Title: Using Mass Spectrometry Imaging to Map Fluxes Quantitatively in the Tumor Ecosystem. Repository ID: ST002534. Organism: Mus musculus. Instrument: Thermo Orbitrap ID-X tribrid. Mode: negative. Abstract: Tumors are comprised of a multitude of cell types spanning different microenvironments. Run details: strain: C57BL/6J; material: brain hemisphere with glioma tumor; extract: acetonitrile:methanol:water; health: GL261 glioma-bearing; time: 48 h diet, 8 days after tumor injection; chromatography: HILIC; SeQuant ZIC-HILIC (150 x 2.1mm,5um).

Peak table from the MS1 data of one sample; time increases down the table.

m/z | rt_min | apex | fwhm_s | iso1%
173.495 | 6.27 | 3.0e4 | 15 | -
324.094 | 6.27 | 2.8e4 | 10 | 15
104.063 | 6.27 | 2.7e4 | 7 | -
283.265 | 6.27 | 2.7e4 | 12 | -
189.060 | 6.27 | 2.6e4 | 5 | -
155.043 | 6.27 | 2.1e4 | 10 | -
408.185 | 6.27 | 2.0e4 | 5 | -
130.059 | 6.27 | 1.9e4 | 8 | -
108.012 | 6.27 | 1.9e4 | 7 | 15
89.043 | 6.27 | 1.7e4 | 10 | -
123.902 | 6.27 | 1.7e4 | 15 | -
131.045 | 6.27 | 1.6e4 | 8 | -
573.233 | 6.27 | 1.5e4 | 7 | -
176.028 | 6.27 | 1.5e4 | 10 | -
177.031 | 6.27 | 1.5e4 | 12 | -
131.026 | 6.27 | 1.4e4 | 7 | -
671.131 | 6.27 | 1.3e4 | 9 | -
798.189 | 6.27 | 1.3e4 | 7 | -
568.216 | 6.27 | 1.2e4 | 7 | -
276.102 | 6.27 | 1.2e4 | 7 | -
570.221 | 6.27 | 1.1e4 | 5 | -
74.991 | 6.27 | 1.1e4 | 14 | -
572.229 | 6.27 | 1.1e4 | 7 | -
130.087 | 6.27 | 1.1e4 | 19 | -
571.226 | 6.27 | 1.0e4 | 7 | -
155.545 | 6.27 | 8.4e3 | 7 | -
315.096 | 6.27 | 8.3e3 | 7 | -
327.103 | 6.27 | 7.9e3 | 7 | -
343.098 | 6.27 | 7.9e3 | 8 | -
337.078 | 6.27 | 7.5e3 | 8 | -
92.022 | 6.27 | 7.3e3 | 12 | -
75.009 | 6.27 | 7.1e3 | 8 | -
273.093 | 6.27 | 7.0e3 | 9 | -
330.113 | 6.27 | 6.9e3 | 7 | -
294.102 | 6.27 | 5.9e3 | 9 | -
89.037 | 6.27 | 4.7e3 | 9 | -
340.087 | 6.27 | 4.2e3 | 10 | -
281.249 | 6.27 | 4.1e3 | 19 | -
191.056 | 6.27 | 4.1e3 | 10 | -
300.101 | 6.27 | 4.0e3 | 7 | -
803.206 | 6.27 | 3.9e3 | 5 | -
87.045 | 6.27 | 3.9e3 | 10 | -
277.115 | 6.27 | 3.7e3 | 7 | -
331.069 | 6.27 | 3.7e3 | 8 | -
214.044 | 6.27 | 3.7e3 | 9 | -
135.030 | 6.27 | 3.4e3 | 10 | -
143.108 | 6.27 | 3.3e3 | 14 | -
124.040 | 6.27 | 3.3e3 | 19 | -
621.186 | 6.27 | 3.2e3 | 9 | -
162.982 | 6.27 | 3.0e3 | 12 | -
202.079 | 6.27 | 2.9e3 | 7 | -
260.024 | 6.27 | 2.8e3 | 12 | -
253.217 | 6.27 | 2.7e3 | 22 | -
332.121 | 6.27 | 2.5e3 | 10 | -
84.009 | 6.27 | 2.4e3 | 15 | -
111.020 | 6.27 | 2.4e3 | 10 | -
178.035 | 6.30 | 1.5e4 | 10 | -
179.038 | 6.30 | 1.4e4 | 9 | -
175.025 | 6.30 | 1.2e4 | 12 | -
85.030 | 6.30 | 1.2e4 | 8 | -
665.113 | 6.30 | 1.1e4 | 7 | -
105.066 | 6.30 | 1.1e4 | 7 | -
86.033 | 6.30 | 1.0e4 | 8 | -
180.042 | 6.30 | 9.9e3 | 10 | -
181.045 | 6.30 | 8.6e3 | 7 | -
540.055 | 6.30 | 4.8e3 | 12 | -
125.900 | 6.30 | 4.7e3 | 12 | -
148.080 | 6.30 | 4.6e3 | 5 | -
93.019 | 6.30 | 4.5e3 | 10 | -
131.045 | 6.33 | 3.9e4 | 7 | -
189.060 | 6.33 | 3.9e4 | 7 | -
108.012 | 6.33 | 3.6e4 | 7 | 8
76.969 | 6.33 | 2.5e4 | 22 | -
132.049 | 6.33 | 2.1e4 | 7 | -
133.052 | 6.33 | 1.4e4 | 10 | -
672.137 | 6.33 | 1.2e4 | 12 | 69
666.116 | 6.33 | 1.1e4 | 10 | -
170.034 | 6.33 | 7.0e3 | 9 | -
295.106 | 6.33 | 7.0e3 | 7 | -
121.041 | 6.33 | 6.5e3 | 17 | -
153.036 | 6.33 | 5.1e3 | 10 | -
87.036 | 6.33 | 4.9e3 | 10 | -
810.157 | 6.33 | 4.6e3 | 9 | -
815.178 | 6.33 | 4.4e3 | 9 | -
150.086 | 6.33 | 4.2e3 | 5 | -
146.053 | 6.33 | 3.8e3 | 7 | -
147.059 | 6.33 | 2.8e3 | 5 | -
147.056 | 6.33 | 2.6e3 | 9 | -
233.069 | 6.33 | 2.3e3 | 7 | -
146.002 | 6.33 | 1.8e3 | 7 | -
129.038 | 6.36 | 2.0e4 | 14 | -
102.055 | 6.36 | 1.5e4 | 7 | -
147.045 | 6.36 | 1.1e4 | 14 | -
168.028 | 6.36 | 1.0e4 | 12 | -
169.031 | 6.36 | 8.2e3 | 12 | -
189.040 | 6.36 | 4.3e3 | 10 | -
146.073 | 6.36 | 3.7e3 | 12 | -
144.067 | 6.36 | 3.2e3 | 7 | -
74.025 | 6.36 | 3.2e3 | 7 | -
284.268 | 6.36 | 2.9e3 | 9 | -
